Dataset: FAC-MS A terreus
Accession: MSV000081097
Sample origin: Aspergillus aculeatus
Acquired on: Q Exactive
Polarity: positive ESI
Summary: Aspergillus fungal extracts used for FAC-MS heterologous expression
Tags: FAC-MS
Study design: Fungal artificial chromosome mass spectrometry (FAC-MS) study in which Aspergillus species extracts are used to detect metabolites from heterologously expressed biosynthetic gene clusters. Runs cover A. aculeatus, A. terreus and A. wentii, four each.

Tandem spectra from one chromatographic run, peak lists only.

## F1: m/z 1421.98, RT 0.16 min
114.0682 <5>, 135.8326 <3>, 141.8477 <3>, 148.9860 <6>,
180.8831 <3>, 202.7846 <6>, 202.7922 <3>, 246.7518 <3>,
286.6891 <3>, 292.0194 <5>, 330.7227 <3>, 406.7222 <3>,
456.2781 <14>, 539.3043 <3>, 719.5138 <4>, 732.3335 <4>,
759.9092 <4>, 811.1466 <7>, 829.3622 <4>, 919.6599 <4>,
1016.4379 <4>, 1056.3379 <5>, 1421.9814 <100>

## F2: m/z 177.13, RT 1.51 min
55.9353 <6>, 59.0500 <7>, 88.9691 <4>, 90.9483 <5>,
96.9615 <17>, 107.9509 <13>, 113.9641 <6>, 114.9719 <18>,
128.9510 <71>, 135.9455 <35>, 141.9588 <3>, 146.9615 <8>,
149.0235 <100>, 150.0269 <9>, 153.9561 <4>, 158.9615 <17>,
159.0807 <3>, 159.9460 <16>, 177.1276 <21>

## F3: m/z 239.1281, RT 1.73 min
59.0501 <33>, 81.0707 <4>, 89.0605 <6>, 91.0550 <16>,
95.0862 <5>, 105.0341 <90>, 106.0375 <4>, 109.1018 <4>,
119.0861 <6>, 133.0863 <3>, 149.0603 <4>, 163.0757 <100>,
164.0791 <7>, 195.1234 <5>

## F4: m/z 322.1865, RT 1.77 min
73.0039 <3>, 74.0972 <5>, 111.1172 <8>, 115.0395 <5>,
129.0185 <8>, 133.0497 <3>, 148.9895 <3>, 149.0235 <21>,
157.0499 <100>, 158.0529 <8>, 203.0915 <5>, 208.8831 <7>,
230.8687 <3>, 237.9080 <3>, 251.8888 <29>, 252.8730 <9>,
258.8632 <4>, 262.8942 <3>, 276.8737 <9>, 280.9059 <17>,
281.9052 <3>, 292.0177 <5>, 294.8835 <3>, 303.9214 <9>,
304.9197 <3>

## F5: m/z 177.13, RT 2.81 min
55.9353 <5>, 59.0500 <7>, 88.9691 <3>, 90.9483 <6>,
96.9615 <16>, 107.9509 <11>, 113.9641 <8>, 114.9486 <4>,
114.9719 <18>, 117.9352 <3>, 128.9510 <62>, 135.9455 <31>,
141.9588 <4>, 146.9615 <6>, 149.0235 <100>, 150.0268 <9>,
153.9561 <3>, 158.9615 <15>, 159.0807 <3>, 159.9460 <21>,
177.1276 <20>

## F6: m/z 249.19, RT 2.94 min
59.0501 <4>, 61.0406 <5>, 71.0864 <4>, 74.0973 <4>,
79.0551 <3>, 81.0707 <4>, 95.0861 <3>, 101.0603 <4>,
105.0340 <4>, 109.1018 <3>, 118.0782 <38>, 133.1015 <7>,
137.0599 <3>, 150.0678 <22>, 160.1249 <23>, 161.0963 <100>,
162.0997 <9>, 176.1198 <11>, 177.9676 <5>, 220.8839 <6>,
221.9312 <4>, 231.2113 <3>

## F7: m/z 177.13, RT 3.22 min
55.9353 <4>, 59.0500 <8>, 88.9691 <3>, 90.9483 <5>,
96.9615 <14>, 107.9509 <10>, 113.9641 <7>, 114.9719 <15>,
128.9510 <53>, 135.9456 <29>, 141.9589 <4>, 146.9615 <7>,
149.0235 <100>, 150.0269 <9>, 158.9616 <13>, 159.9460 <19>,
177.1276 <22>

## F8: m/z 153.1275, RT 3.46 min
55.9353 <8>, 89.9405 <6>, 90.9483 <7>, 93.0705 <4>,
95.0861 <3>, 97.0653 <5>, 107.0860 <4>, 107.9509 <41>,
109.1016 <3>, 117.9351 <10>, 125.9613 <7>, 135.1170 <5>,
135.9455 <100>, 153.1275 <11>

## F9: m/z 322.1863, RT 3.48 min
74.0973 <7>, 111.1173 <3>, 114.0670 <3>, 115.0393 <4>,
129.0184 <4>, 149.0234 <13>, 157.0497 <100>, 208.8832 <10>,
251.8888 <42>, 276.8725 <3>, 277.8682 <8>, 280.9049 <7>

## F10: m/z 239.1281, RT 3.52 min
57.0708 <3>, 59.0500 <35>, 81.0706 <4>, 89.0603 <8>,
91.0549 <17>, 95.0861 <4>, 105.0340 <93>, 106.0373 <5>,
109.1016 <5>, 119.0859 <6>, 123.0444 <3>, 133.0862 <3>,
149.0598 <3>, 163.0755 <100>, 164.0790 <7>, 195.1230 <5>,
221.0846 <4>, 221.9310 <3>

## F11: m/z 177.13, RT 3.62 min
55.9353 <5>, 59.0500 <8>, 88.9691 <3>, 90.9483 <6>,
96.9615 <14>, 107.9509 <11>, 113.9641 <7>, 114.9719 <15>,
128.9510 <56>, 135.9456 <28>, 141.9588 <5>, 146.9615 <6>,
149.0235 <100>, 150.0269 <9>, 158.9615 <13>, 159.0807 <3>,
159.9460 <17>, 177.1276 <23>

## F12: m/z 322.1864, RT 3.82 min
74.0972 <6>, 90.9773 <36>, 111.1174 <3>, 115.0394 <4>,
148.9884 <3>, 149.0235 <15>, 157.0498 <100>, 158.0535 <3>,
202.7867 <3>, 203.0919 <4>, 208.9125 <8>, 225.9150 <15>,
251.8885 <4>, 292.0213 <3>

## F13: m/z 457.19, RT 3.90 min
73.0034 <3>, 90.9773 <100>, 114.0677 <4>, 148.9866 <4>,
158.9643 <20>, 185.1330 <4>, 195.0657 <7>, 197.0963 <4>,
199.1124 <10>, 202.7878 <4>, 208.9124 <11>, 213.1280 <4>,
215.1067 <4>, 223.0608 <4>, 225.0912 <4>, 225.1282 <5>,
225.9149 <21>, 227.1072 <14>, 229.1227 <4>, 241.1226 <9>,
243.1019 <4>, 251.1438 <10>, 265.1590 <8>, 275.1436 <9>,
275.8916 <24>, 279.1387 <8>, 291.1385 <4>, 292.0151 <4>,
293.1539 <16>, 303.1389 <8>, 321.1490 <25>, 321.8849 <8>,
322.1533 <7>, 339.1585 <13>, 359.1491 <6>, 439.1780 <7>

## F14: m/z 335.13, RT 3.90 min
62.9826 <2>, 73.0028 <2>, 74.0973 <1>, 90.1271 <2>,
90.9773 <44>, 91.0549 <2>, 114.0676 <2>, 148.9872 <2>,
149.0236 <14>, 205.0686 <2>, 220.1060 <5>, 220.9355 <2>,
239.9314 <2>, 273.9111 <1>, 288.8811 <2>, 289.0212 <5>,
317.9015 <5>, 335.1253 <100>

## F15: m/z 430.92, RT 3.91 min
90.9773 <100>, 98.9848 <6>, 158.9643 <76>, 226.9519 <37>

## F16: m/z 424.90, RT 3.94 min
90.9773 <61>, 220.1060 <7>, 220.9348 <100>, 288.9222 <17>,
311.0027 <3>

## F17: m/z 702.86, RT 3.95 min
90.9773 <31>, 158.9642 <40>, 226.9517 <100>

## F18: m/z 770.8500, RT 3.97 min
90.9773 <23>, 158.9643 <31>, 226.9517 <100>

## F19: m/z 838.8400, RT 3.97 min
90.9773 <16>, 158.9643 <28>, 226.9518 <100>, 362.9263 <6>

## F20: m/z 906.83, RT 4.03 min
90.9773 <14>, 158.9642 <24>, 226.9517 <100>, 362.9263 <8>

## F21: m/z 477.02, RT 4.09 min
90.9773 <100>, 158.9643 <73>, 204.9573 <6>, 205.0686 <4>,
226.9517 <56>, 227.0504 <51>, 272.9445 <6>, 295.0247 <4>,
295.0381 <6>, 335.0174 <4>

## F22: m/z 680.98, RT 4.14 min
90.9773 <50>, 158.9643 <55>, 205.0686 <14>, 226.9517 <100>,
227.0503 <7>, 227.9551 <3>, 272.9447 <3>

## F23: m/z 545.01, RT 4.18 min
90.9773 <100>, 158.9643 <69>, 206.0461 <4>, 226.9518 <40>,
227.0504 <34>, 295.0248 <3>, 295.0384 <4>, 365.1057 <4>

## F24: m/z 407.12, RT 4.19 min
90.9773 <23>, 104.9928 <76>, 116.9927 <25>, 135.0031 <16>,
143.0317 <8>, 158.9643 <9>, 165.0137 <10>, 225.0348 <4>,
227.0504 <100>, 228.0537 <4>, 240.9548 <7>, 240.9674 <4>

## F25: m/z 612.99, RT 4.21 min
90.9773 <65>, 158.9643 <65>, 206.0460 <5>, 226.9517 <100>,
227.0504 <27>, 240.9674 <5>, 295.0382 <6>, 365.1053 <5>

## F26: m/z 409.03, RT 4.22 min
90.9772 <100>, 104.9928 <6>, 158.9642 <47>, 205.0684 <3>,
206.0460 <6>, 226.9515 <5>, 227.0503 <59>, 228.0537 <6>

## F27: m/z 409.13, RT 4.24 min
90.9773 <100>, 104.9928 <6>, 158.9642 <47>, 160.0347 <7>,
205.0685 <4>, 206.0460 <11>, 226.9516 <5>, 227.0504 <78>,
228.0538 <9>

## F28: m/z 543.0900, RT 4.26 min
62.9826 <4>, 90.9773 <60>, 104.9929 <100>, 116.9928 <18>,
135.0032 <8>, 158.9644 <36>, 160.0348 <6>, 172.9801 <30>,
180.9041 <4>, 184.9802 <4>, 198.9570 <6>, 203.0158 <5>,
214.0067 <5>, 225.0351 <4>, 226.9518 <22>, 227.0506 <27>,
240.9674 <88>, 241.9709 <4>, 252.9675 <7>, 407.1282 <5>

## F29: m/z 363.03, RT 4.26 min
90.9773 <100>, 104.9929 <7>, 140.0685 <5>, 158.9643 <40>,
160.0348 <8>, 205.0687 <6>, 227.0505 <73>, 228.0539 <3>

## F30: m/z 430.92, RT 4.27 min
90.9774 <100>, 158.9644 <72>, 160.0349 <7>, 180.9044 <4>,
226.9520 <35>, 227.0507 <65>, 251.0618 <4>, 265.0773 <3>

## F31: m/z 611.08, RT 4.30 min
90.9773 <17>, 104.9929 <35>, 116.9928 <4>, 158.9643 <18>,
160.0349 <8>, 172.9800 <17>, 180.9042 <8>, 198.9571 <5>,
205.0687 <13>, 206.0462 <12>, 226.9518 <32>, 227.0505 <78>,
228.0540 <4>, 240.9674 <100>, 241.9710 <3>, 252.9675 <7>,
295.0381 <17>, 308.9554 <6>, 317.0199 <3>

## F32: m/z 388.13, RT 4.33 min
205.0685 <100>, 206.0460 <17>, 206.0718 <13>

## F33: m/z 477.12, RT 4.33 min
90.9773 <62>, 142.9483 <7>, 158.9643 <50>, 160.0347 <12>,
205.0686 <10>, 206.0461 <31>, 226.9518 <42>, 227.0504 <100>,
228.0538 <8>, 295.0385 <8>

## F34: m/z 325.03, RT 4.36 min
124.9379 <4>, 142.9483 <51>, 145.0473 <100>, 203.0529 <38>,
205.0686 <13>, 206.0461 <4>

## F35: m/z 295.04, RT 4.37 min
70.0659 <5>, 90.9773 <8>, 104.1076 <6>, 115.0364 <5>,
129.0185 <4>, 136.0621 <5>, 142.9483 <10>, 145.0472 <5>,
157.0498 <45>, 158.0531 <5>, 160.0347 <21>, 173.0426 <4>,
173.0786 <4>, 203.0529 <14>, 204.0564 <4>, 227.0505 <100>,
228.0539 <5>, 252.0570 <3>

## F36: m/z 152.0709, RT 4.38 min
57.0344 <3>, 59.0500 <5>, 61.0405 <3>, 69.0343 <16>,
73.0656 <7>, 79.0550 <4>, 81.0706 <5>, 89.0604 <13>,
93.0705 <10>, 95.0498 <4>, 95.0862 <7>, 97.0654 <9>,
99.0447 <7>, 107.0861 <18>, 109.0653 <7>, 109.1017 <9>,
111.0446 <6>, 121.0288 <4>, 124.0761 <9>, 125.0601 <5>,
125.0965 <4>, 129.0311 <5>, 133.1015 <3>, 134.0603 <100>,
135.0636 <7>, 135.1018 <5>, 135.1171 <7>, 152.0708 <58>

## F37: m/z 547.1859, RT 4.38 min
203.0529 <10>, 205.0687 <12>, 206.0461 <15>, 245.0748 <17>,
365.1051 <100>, 366.1092 <11>

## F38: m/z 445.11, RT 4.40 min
73.0476 <3>, 80.9486 <79>, 82.9456 <14>, 91.0580 <3>,
142.9483 <12>, 164.9303 <17>, 205.0686 <100>, 206.0461 <22>,
206.0720 <5>, 244.8968 <4>, 359.0287 <5>

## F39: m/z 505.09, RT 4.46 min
124.9378 <5>, 142.9482 <100>, 164.9303 <6>, 205.0685 <50>,
206.0460 <17>, 206.0719 <4>

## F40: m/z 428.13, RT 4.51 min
116.0710 <3>, 205.0685 <8>, 206.0460 <36>, 245.0746 <100>,
246.0783 <14>, 247.0790 <5>
